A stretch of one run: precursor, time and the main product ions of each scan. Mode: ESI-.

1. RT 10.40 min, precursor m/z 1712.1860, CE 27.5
ms2 <- data.frame(x = c(132.5177, 134.1091, 168.0440, 180.6051, 224.0704, 229.1972, 239.1951, 279.5991, 283.2415, 283.2677, 284.2421, 284.2680, 324.2555, 327.2330, 328.2373, 358.4647, 387.4135, 444.6679, 508.3398, 563.6867, 818.5709, 819.5706, 1375.5148, 1420.3782),
  RelativeIntensity = c(24, 23, 52, 30, 47, 40, 33, 34, 183, 625, 59, 122, 35, 1000, 175, 39, 37, 51, 227, 40, 467, 250, 54, 60))

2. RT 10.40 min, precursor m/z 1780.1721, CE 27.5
ms2 <- data.frame(x = c(135.8403, 139.5238, 162.3775, 164.1548, 179.2190, 188.8658, 189.7319, 201.7112, 327.2339, 483.9684, 704.3522, 818.5758, 1309.9243, 1460.7045, 1633.8385, 1669.2437),
  RelativeIntensity = c(448, 483, 471, 521, 512, 476, 509, 539, 1000, 640, 822, 970, 996, 896, 865, 898))

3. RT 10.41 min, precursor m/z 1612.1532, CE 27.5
ms2 <- data.frame(x = c(124.0804, 124.7383, 132.0768, 147.4929, 155.0451, 162.6027, 177.8520, 253.1028, 255.2335, 256.2367, 283.2387, 283.2670, 284.2689, 284.5565, 327.2328, 328.2370, 495.7412, 495.8972, 508.3396, 642.9025, 718.5448, 719.5419, 745.3686, 790.6411, 818.5728, 819.5759, 1064.8491),
  RelativeIntensity = c(26, 24, 34, 33, 28, 33, 31, 43, 1000, 182, 108, 317, 95, 46, 474, 150, 58, 55, 61, 56, 188, 146, 59, 57, 159, 165, 82))

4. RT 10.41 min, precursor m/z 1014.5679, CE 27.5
ms2 <- data.frame(x = c(91.9768, 112.9869, 139.1022, 374.0765, 525.3665, 656.0475, 737.2247, 740.7929),
  RelativeIntensity = c(106, 1000, 34, 35, 36, 36, 42, 41))

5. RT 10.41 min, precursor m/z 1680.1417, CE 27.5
ms2 <- data.frame(x = c(127.5616, 142.2463, 151.3424, 152.2173, 161.2375, 162.9980, 166.1263, 220.7216, 238.5921, 255.2334, 450.5083, 670.6915, 736.3178, 809.8566, 858.6682, 966.5371),
  RelativeIntensity = c(478, 468, 539, 494, 505, 477, 580, 618, 633, 885, 771, 814, 819, 846, 858, 1000))

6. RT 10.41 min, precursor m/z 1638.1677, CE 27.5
ms2 <- data.frame(x = c(188.9040, 247.0881, 255.2335, 281.2492, 283.2655, 314.6281, 327.2323, 536.9332, 548.2100, 744.5527, 818.5750, 938.0182, 1215.3704),
  RelativeIntensity = c(94, 114, 641, 1000, 427, 139, 840, 136, 126, 415, 477, 150, 164))

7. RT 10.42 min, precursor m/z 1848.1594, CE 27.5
ms2 <- data.frame(x = c(176.2692, 194.0679, 224.8304, 443.6942, 870.2403, 1766.2167),
  RelativeIntensity = c(559, 574, 717, 771, 889, 1000))

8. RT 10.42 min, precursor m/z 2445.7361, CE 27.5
ms2 <- data.frame(x = c(198.0378, 251.2715, 255.2331, 283.2657, 327.2323, 333.1889, 424.1231, 760.3884, 784.7841, 818.5773, 1170.8020, 2039.6420),
  RelativeIntensity = c(245, 236, 1000, 464, 737, 272, 296, 332, 352, 673, 359, 369))

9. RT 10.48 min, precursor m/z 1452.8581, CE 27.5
ms2 <- data.frame(x = c(101.0257, 151.8084, 306.0824, 311.1204, 335.7654, 422.6661, 563.3053, 1145.7750, 1400.0331, 1452.8485),
  RelativeIntensity = c(189, 152, 1000, 187, 218, 176, 183, 303, 193, 947))

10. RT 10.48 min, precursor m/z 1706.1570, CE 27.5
ms2 <- data.frame(x = c(170.6468, 193.3750, 222.2382, 281.2515, 779.6130, 791.0177),
  RelativeIntensity = c(572, 688, 595, 680, 975, 1000))

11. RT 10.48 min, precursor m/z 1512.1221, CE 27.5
ms2 <- data.frame(x = c(107.2007, 122.8235, 255.2333, 345.8042, 399.8922, 718.5399),
  RelativeIntensity = c(149, 141, 1000, 146, 133, 209))

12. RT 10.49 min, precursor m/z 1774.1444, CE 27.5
ms2 <- data.frame(x = c(142.8106, 185.2151, 189.0168, 192.7349, 219.3226, 252.2349, 260.6198, 637.2985, 711.6913, 1549.1678),
  RelativeIntensity = c(420, 506, 441, 575, 570, 608, 556, 918, 735, 1000))

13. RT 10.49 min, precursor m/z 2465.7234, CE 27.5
ms2 <- data.frame(x = c(231.9300, 258.5052, 269.2041, 540.2218, 549.9042, 667.5463, 907.2017, 1673.8976, 1696.2665),
  RelativeIntensity = c(669, 684, 628, 822, 747, 888, 1000, 930, 892))

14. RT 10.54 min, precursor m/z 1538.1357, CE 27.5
ms2 <- data.frame(x = c(142.4382, 149.4169, 255.2334, 257.8865, 281.2490, 281.2785, 457.6449, 480.3054, 577.1228, 718.5460, 744.5558, 923.5056, 1051.0598),
  RelativeIntensity = c(32, 31, 1000, 40, 676, 60, 38, 54, 33, 219, 203, 39, 42))

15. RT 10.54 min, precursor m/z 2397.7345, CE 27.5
ms2 <- data.frame(x = c(172.0334, 233.9909, 255.2327, 281.2486, 282.2509, 283.2644, 327.2332, 458.1932, 485.0553, 640.3203, 744.5574, 818.5735, 1127.4331, 1127.7422, 1237.7572, 1775.4594),
  RelativeIntensity = c(73, 95, 372, 1000, 156, 224, 153, 113, 135, 115, 433, 256, 141, 127, 162, 154))

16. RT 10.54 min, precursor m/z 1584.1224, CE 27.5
ms2 <- data.frame(x = c(136.9259, 197.0215, 234.4251, 278.2791, 283.2633, 284.2675, 303.2336, 304.2385, 402.0016, 651.0874, 778.9822, 824.5651, 825.5499),
  RelativeIntensity = c(80, 100, 105, 126, 306, 150, 1000, 329, 135, 139, 147, 185, 164))

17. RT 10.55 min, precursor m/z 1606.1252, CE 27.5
ms2 <- data.frame(x = c(112.9866, 144.7768, 165.9875, 172.8583, 249.2519, 263.9431, 266.1927, 767.7578, 957.3113, 987.1432, 1149.2052),
  RelativeIntensity = c(1000, 335, 372, 345, 409, 521, 437, 632, 729, 698, 681))

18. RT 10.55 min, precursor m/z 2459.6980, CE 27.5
ms2 <- data.frame(x = c(197.2826, 216.2466, 281.2491, 674.1113, 679.9674, 959.1268, 1289.2330),
  RelativeIntensity = c(549, 481, 711, 807, 704, 800, 1000))

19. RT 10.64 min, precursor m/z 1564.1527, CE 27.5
ms2 <- data.frame(x = c(168.0442, 255.2335, 281.2490, 480.3099, 744.5565),
  RelativeIntensity = c(20, 303, 1000, 57, 383))

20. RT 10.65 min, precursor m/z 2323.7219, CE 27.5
ms2 <- data.frame(x = c(224.0706, 255.2336, 256.2377, 281.2488, 282.2518, 480.3105, 744.5570, 745.5593, 1890.6018, 1942.7708),
  RelativeIntensity = c(25, 363, 28, 1000, 70, 80, 482, 80, 21, 21))

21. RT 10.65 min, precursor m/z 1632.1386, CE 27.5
ms2 <- data.frame(x = c(112.9871, 138.3594, 148.8971, 162.0092, 255.2331, 281.2489, 744.5541, 1239.5610),
  RelativeIntensity = c(1000, 43, 41, 51, 172, 605, 253, 87))

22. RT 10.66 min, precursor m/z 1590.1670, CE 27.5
ms2 <- data.frame(x = c(255.2329, 281.2489, 389.6566, 480.3117, 506.3285, 550.0749, 731.7689, 744.5535, 770.5757),
  RelativeIntensity = c(140, 1000, 21, 29, 26, 21, 26, 147, 162))

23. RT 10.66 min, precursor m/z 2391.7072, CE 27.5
ms2 <- data.frame(x = c(241.8975, 255.2323, 281.2493, 404.4033, 410.2551, 421.7681, 530.6051, 654.0283, 744.5601, 932.6171),
  RelativeIntensity = c(159, 399, 1000, 193, 166, 170, 193, 191, 465, 217))

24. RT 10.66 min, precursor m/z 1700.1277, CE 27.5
ms2 <- data.frame(x = c(147.4905, 193.6528, 222.4617, 278.2510, 430.0732, 943.7943, 964.5310, 985.4964, 1230.7957),
  RelativeIntensity = c(472, 554, 713, 683, 786, 787, 836, 895, 1000))

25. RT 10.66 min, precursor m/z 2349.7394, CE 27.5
ms2 <- data.frame(x = c(162.1347, 166.5844, 255.2341, 281.2488, 282.2537, 301.3099, 329.0193, 569.8433, 583.3814, 698.7291, 737.7179, 744.5530, 770.5714, 959.5207, 1205.4700, 2027.5375),
  RelativeIntensity = c(34, 38, 161, 1000, 72, 47, 50, 58, 54, 71, 69, 156, 83, 62, 62, 74))

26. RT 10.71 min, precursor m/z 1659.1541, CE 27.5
ms2 <- data.frame(x = c(197.6167, 256.4928, 281.2487, 317.0005, 491.1373, 576.2145, 1124.3148, 1170.5223, 1585.6458),
  RelativeIntensity = c(440, 391, 1000, 495, 449, 489, 752, 608, 655))

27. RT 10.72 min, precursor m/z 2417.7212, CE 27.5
ms2 <- data.frame(x = c(176.0148, 281.2472, 669.2033, 904.0942, 1706.4264),
  RelativeIntensity = c(401, 869, 708, 825, 1000))

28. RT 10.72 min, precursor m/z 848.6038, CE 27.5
ms2 <- data.frame(x = c(89.0253, 91.9719, 91.9773, 281.2504, 309.2195),
  RelativeIntensity = c(1000, 170, 385, 175, 112))

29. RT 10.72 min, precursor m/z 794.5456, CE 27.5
ms2 <- data.frame(x = c(78.9595, 91.9748, 168.0445, 224.0699, 255.2333, 259.2444, 281.2488, 283.2645, 303.2333, 490.3307, 508.3401),
  RelativeIntensity = c(25, 55, 72, 40, 130, 94, 286, 586, 1000, 23, 53))

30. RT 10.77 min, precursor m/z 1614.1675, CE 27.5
ms2 <- data.frame(x = c(168.0443, 224.0692, 255.2335, 259.2444, 281.2488, 283.2645, 303.2332, 480.3080, 508.3419, 744.5562, 772.5815, 794.5721),
  RelativeIntensity = c(43, 34, 303, 62, 1000, 366, 845, 78, 84, 339, 20, 384))

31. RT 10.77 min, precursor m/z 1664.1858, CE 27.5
ms2 <- data.frame(x = c(168.0439, 224.0706, 259.2435, 283.2646, 284.2679, 303.2334, 304.2367, 508.3416, 509.3448, 794.5717, 795.5759),
  RelativeIntensity = c(27, 23, 65, 424, 97, 1000, 236, 96, 34, 229, 200))

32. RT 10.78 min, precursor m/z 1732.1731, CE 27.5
ms2 <- data.frame(x = c(123.8548, 132.6207, 135.0381, 136.8200, 183.0653, 230.8811, 274.9585, 283.2635, 303.2330, 318.0590, 560.5005, 794.5623, 817.0711, 1392.1173),
  RelativeIntensity = c(133, 123, 147, 136, 181, 165, 205, 431, 1000, 240, 238, 290, 255, 307))

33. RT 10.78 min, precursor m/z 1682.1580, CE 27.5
ms2 <- data.frame(x = c(125.4681, 135.3980, 157.9487, 168.9552, 181.3347, 292.0695, 300.3690, 303.2330, 807.9231, 901.5323, 1169.9816, 1620.5240),
  RelativeIntensity = c(367, 402, 417, 440, 646, 599, 552, 794, 987, 844, 861, 1000))

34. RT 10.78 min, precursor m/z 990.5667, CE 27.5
ms2 <- data.frame(x = c(88.0916, 91.9729, 91.9791, 112.9872, 263.1146, 547.2748, 787.9895, 837.1707, 922.2650),
  RelativeIntensity = c(56, 431, 145, 1000, 73, 79, 77, 66, 81))

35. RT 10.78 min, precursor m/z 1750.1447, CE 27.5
ms2 <- data.frame(x = c(120.4346, 134.6663, 143.8666, 181.4461, 230.0050, 568.3723, 682.6960, 971.5721),
  RelativeIntensity = c(438, 453, 585, 563, 686, 814, 834, 1000))

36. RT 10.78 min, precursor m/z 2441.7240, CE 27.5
ms2 <- data.frame(x = c(169.1953, 184.1507, 185.7878, 254.3634, 282.7250, 322.3688, 580.5333, 766.5522, 2023.2758),
  RelativeIntensity = c(509, 505, 439, 520, 563, 573, 799, 868, 1000))

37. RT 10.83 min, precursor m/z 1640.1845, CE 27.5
ms2 <- data.frame(x = c(146.5090, 153.3009, 168.0442, 175.0880, 179.7981, 224.0713, 242.8080, 255.2335, 259.2433, 279.2326, 281.2491, 281.2779, 283.2647, 303.2330, 307.2640, 323.4147, 442.9221, 443.0000, 508.3422, 770.5739, 794.5672, 1419.4722),
  RelativeIntensity = c(31, 31, 55, 36, 29, 42, 44, 158, 57, 394, 715, 59, 464, 1000, 340, 49, 44, 52, 147, 442, 368, 60))

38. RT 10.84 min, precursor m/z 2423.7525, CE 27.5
ms2 <- data.frame(x = c(235.1898, 246.0578, 255.2327, 266.8198, 281.2484, 283.2644, 289.7666, 303.2335, 304.2365, 347.5719, 373.0288, 430.7794, 508.3414, 509.3379, 744.5552, 794.5787, 1376.8706, 1400.2850, 1710.8162, 2100.7129),
  RelativeIntensity = c(53, 58, 170, 60, 488, 397, 70, 1000, 113, 70, 73, 91, 145, 91, 270, 446, 85, 92, 98, 98))

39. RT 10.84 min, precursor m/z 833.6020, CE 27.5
ms2 <- data.frame(x = c(59.9672, 60.9899, 91.9756, 256.2362, 257.2400, 279.2328, 280.2383, 281.2470, 282.2523, 283.2515, 284.2447, 307.2643, 308.2675, 327.2335, 328.2369, 391.4737, 522.3182, 523.3289, 624.3459, 762.9033),
  RelativeIntensity = c(82, 93, 1000, 117, 109, 217, 231, 393, 473, 333, 169, 130, 246, 425, 395, 117, 169, 130, 118, 120))

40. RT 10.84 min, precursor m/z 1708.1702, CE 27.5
ms2 <- data.frame(x = c(124.7972, 125.4244, 164.3731, 226.9501, 228.3187, 273.6016, 298.5850, 303.2313, 310.1600, 366.8612, 529.1124, 888.8349, 947.9529, 1081.6348, 1082.8989, 1599.5680),
  RelativeIntensity = c(482, 455, 582, 641, 665, 681, 642, 951, 636, 706, 874, 991, 950, 998, 957, 1000))

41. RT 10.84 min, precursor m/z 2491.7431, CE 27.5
ms2 <- data.frame(x = c(256.5487, 281.2496, 293.2038, 303.2342, 441.5114, 494.3724, 497.0951, 1062.1440, 1111.2140, 1470.7058, 2417.7361),
  RelativeIntensity = c(604, 752, 635, 681, 768, 666, 611, 834, 812, 938, 1000))

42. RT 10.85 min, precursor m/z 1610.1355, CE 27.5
ms2 <- data.frame(x = c(116.4712, 120.0647, 145.3415, 161.9525, 182.4422, 221.3755, 279.2338, 282.3307, 283.2647, 343.5667, 467.2390, 514.7366, 623.7017, 800.5459),
  RelativeIntensity = c(70, 61, 62, 65, 75, 97, 1000, 110, 271, 101, 106, 117, 110, 243))

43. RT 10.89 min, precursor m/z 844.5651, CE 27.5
ms2 <- data.frame(x = c(59.0224, 63.9406, 77.0818, 85.0103, 91.9742, 91.9794, 105.9484, 113.9937, 259.2439, 279.2330, 281.2500, 283.2643, 303.2332, 307.2648, 331.8683, 483.9423, 508.3439),
  RelativeIntensity = c(33, 44, 44, 52, 188, 69, 47, 38, 65, 47, 73, 500, 1000, 85, 47, 66, 110))

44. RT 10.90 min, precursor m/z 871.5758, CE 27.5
ms2 <- data.frame(x = c(61.9883, 63.9665, 91.9777, 303.2323, 340.2154, 537.0020, 806.2133),
  RelativeIntensity = c(1000, 80, 260, 249, 92, 95, 103))

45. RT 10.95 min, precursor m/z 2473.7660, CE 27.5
ms2 <- data.frame(x = c(207.3898, 229.4702, 231.0079, 235.6546, 259.2427, 266.9089, 275.1948, 276.4390, 283.2645, 303.2332, 304.2368, 382.8254, 508.3410, 794.5695, 795.5710, 857.7098, 2371.4729),
  RelativeIntensity = c(26, 26, 28, 29, 67, 33, 33, 27, 433, 1000, 76, 33, 105, 424, 105, 47, 56))

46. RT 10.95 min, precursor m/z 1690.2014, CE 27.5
ms2 <- data.frame(x = c(146.5594, 146.7499, 283.2640, 284.2661, 303.2330, 304.2353, 329.2491, 330.2520, 508.3444, 526.2582, 692.9440, 794.5703, 931.6710, 1108.9771, 1111.7534, 1277.5359),
  RelativeIntensity = c(78, 86, 753, 127, 1000, 278, 792, 261, 153, 140, 165, 239, 166, 149, 176, 148))

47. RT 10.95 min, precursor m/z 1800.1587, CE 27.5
ms2 <- data.frame(x = c(129.3474, 137.6308, 138.6642, 145.2831, 146.5056, 158.9369, 163.0614, 199.8624, 204.5172, 228.7563, 243.1487, 303.2350, 330.7889, 584.7430),
  RelativeIntensity = c(563, 548, 569, 564, 574, 628, 699, 722, 680, 728, 664, 993, 855, 1000))

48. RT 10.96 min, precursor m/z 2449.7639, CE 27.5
ms2 <- data.frame(x = c(171.6860, 220.5120, 283.2642, 303.2323, 1512.2467, 1526.6156, 1720.7793),
  RelativeIntensity = c(177, 233, 367, 1000, 309, 284, 276))

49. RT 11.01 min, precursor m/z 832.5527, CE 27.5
ms2 <- data.frame(x = c(91.9780, 168.0443, 224.0690, 229.1969, 279.2331, 280.2364, 281.2393, 282.2517, 283.2415, 283.2681, 284.2676, 285.2701, 307.2650, 308.2672, 309.2712, 327.2333, 508.3389, 509.3449, 510.3480, 522.3202, 772.5754, 832.5560),
  RelativeIntensity = c(37, 40, 36, 36, 958, 1000, 376, 47, 99, 301, 347, 102, 65, 59, 28, 255, 20, 40, 40, 60, 103, 22))

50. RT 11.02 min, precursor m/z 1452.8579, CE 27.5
ms2 <- data.frame(x = c(142.8565, 158.0472, 260.1429, 260.2875, 262.0931, 306.0841, 380.0192, 840.4858, 999.9092, 1145.7714, 1381.5884),
  RelativeIntensity = c(180, 267, 189, 203, 241, 1000, 177, 189, 211, 240, 221))

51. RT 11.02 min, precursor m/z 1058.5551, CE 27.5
ms2 <- data.frame(x = c(91.9745, 112.9867, 262.0274, 486.9008, 844.4995),
  RelativeIntensity = c(972, 1000, 220, 236, 225))

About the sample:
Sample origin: Mus musculus
Instrument: Thermo Q Exactive Orbitrap
Study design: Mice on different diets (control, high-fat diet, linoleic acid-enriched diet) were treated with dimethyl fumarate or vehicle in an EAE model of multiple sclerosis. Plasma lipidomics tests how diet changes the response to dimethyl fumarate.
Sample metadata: material: blood plasma; medium: control diet; treatment: dimethyl fumarate; chromatography: Reversed phase; Thermo Acclaim C30 (150 x 2.1mm,3um); sample source: Plasma
Data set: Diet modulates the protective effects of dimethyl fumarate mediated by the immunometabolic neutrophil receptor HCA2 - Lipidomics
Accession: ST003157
